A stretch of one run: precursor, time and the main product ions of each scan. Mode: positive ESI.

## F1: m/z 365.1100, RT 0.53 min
Mass  height %
115.0425  2
138.9749  2
159.9026  2
185.0421  25
203.0525  55
365.1052  100

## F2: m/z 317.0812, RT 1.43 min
Mass  height %
99.8775  5
124.0072  9
133.0646  7
142.0175  100
160.0280  79
170.1089  6
185.0234  10
203.0338  33
217.1262  8
237.1694  7
248.0586  11
266.0706  10
291.1015  9
317.0809  84

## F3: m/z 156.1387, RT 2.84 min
Mass  height %
85.0648  64
156.1385  100

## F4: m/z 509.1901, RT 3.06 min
Mass  height %
98.9754  8
116.9861  2
143.0019  3
158.9965  7
170.9954  2
177.0071  2
201.0080  2
219.0178  17
237.0277  12
331.1428  34
349.1537  55
463.1852  100

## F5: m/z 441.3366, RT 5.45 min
Mass  height %
81.0700  32
83.0857  100
93.0701  37
95.0855  53
107.0855  43
109.1013  29
119.0858  12
121.1008  39
133.1009  22
173.0964  24
193.1226  12
213.1282  13
267.1740  23
285.1844  41
339.2312  22
405.3169  27
423.3258  76
441.3403  76

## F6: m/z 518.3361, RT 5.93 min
Mass  height %
81.0695  2
217.0338  2
249.0676  14
263.0469  14
277.1317  3
305.1296  42
319.1085  26
358.6542  3
361.1929  100
361.2368  4
375.1725  64
417.2548  41
431.2361  35
473.3179  37
487.2986  20

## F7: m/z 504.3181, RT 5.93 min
Mass  height %
263.0469  16
305.1302  11
319.1090  39
361.1934  30
375.1719  100
417.2542  12
431.2339  38
473.3151  11
487.2969  23

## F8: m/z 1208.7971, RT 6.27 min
Mass  height %
159.0805  13
163.1120  2
201.0909  65
215.1431  10
219.1746  17
257.1536  100
259.1690  13

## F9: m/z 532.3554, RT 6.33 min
Mass  height %
136.8717  3
156.0218  4
168.0946  4
263.0470  20
319.1094  37
375.1724  100
431.2335  38
487.2970  24
515.6262  4
532.3540  22

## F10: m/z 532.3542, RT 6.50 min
Mass  height %
86.0763  5
99.0053  5
105.0005  12
106.0042  5
107.9520  5
185.9046  5
217.8967  5
223.7836  5
253.7620  7
263.0469  9
319.1083  41
375.1721  100
431.2354  58
487.2981  41
532.3525  26

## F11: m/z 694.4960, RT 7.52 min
Mass  height %
327.0779  15
383.1404  33
439.2032  69
495.2656  100
551.3287  43
607.3917  36
663.4521  32

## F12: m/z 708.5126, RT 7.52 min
Mass  height %
134.9813  3
327.0779  15
383.1408  35
439.2032  60
495.2657  100
551.3283  47
596.4756  3
607.3909  53
663.4537  37

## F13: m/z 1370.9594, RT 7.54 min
Mass  height %
292.9018  2
327.0772  7
383.1403  21
439.2030  48
477.6802  2
495.2657  100
551.3287  48
607.3919  44
663.4545  51
708.5139  3
845.4562  2

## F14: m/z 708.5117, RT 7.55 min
Mass  height %
134.9819  10
327.0781  16
328.0822  17
383.1412  18
384.1439  42
385.1466  28
439.2022  24
440.2079  64
441.2112  48
495.2655  15
496.2695  85
497.2727  100
551.3303  6
552.3306  35
553.3348  62
608.3941  33
609.3981  98
665.4611  75

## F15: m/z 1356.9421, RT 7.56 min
Mass  height %
83.9429  3
87.8680  3
90.0460  4
322.7197  3
383.1399  22
439.2052  53
495.2662  91
551.3275  45
607.3909  59
663.4522  100
940.0739  4
1162.9866  4

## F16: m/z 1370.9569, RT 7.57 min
Mass  height %
327.0780  5
383.1411  17
439.2036  47
495.2662  100
551.3284  50
607.3910  63
663.4539  98
708.5101  7

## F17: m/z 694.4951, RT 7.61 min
Mass  height %
327.0783  12
383.1410  29
439.2032  50
495.2658  100
551.3288  47
607.3912  52
663.4540  34

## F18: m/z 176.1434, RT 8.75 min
Mass  height %
97.0079  3
106.9919  16
115.9368  3
125.0025  39
158.0033  6
176.1435  100

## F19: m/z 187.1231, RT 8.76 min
Mass  height %
77.8914  3
78.0773  3
83.0857  13
86.9559  3
88.0217  49
90.9476  11
105.9349  12
116.9518  4
118.9671  5
123.9450  4
128.9507  5
146.9617  4
163.9403  10
181.9506  4
187.1231  100

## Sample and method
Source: Cucumis melo
Mass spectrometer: q-exactive
Time: 45 days plant
Material: root
Treatment: untreated seeds (control)
Dataset: Bacterized plants 2 - control and 3610
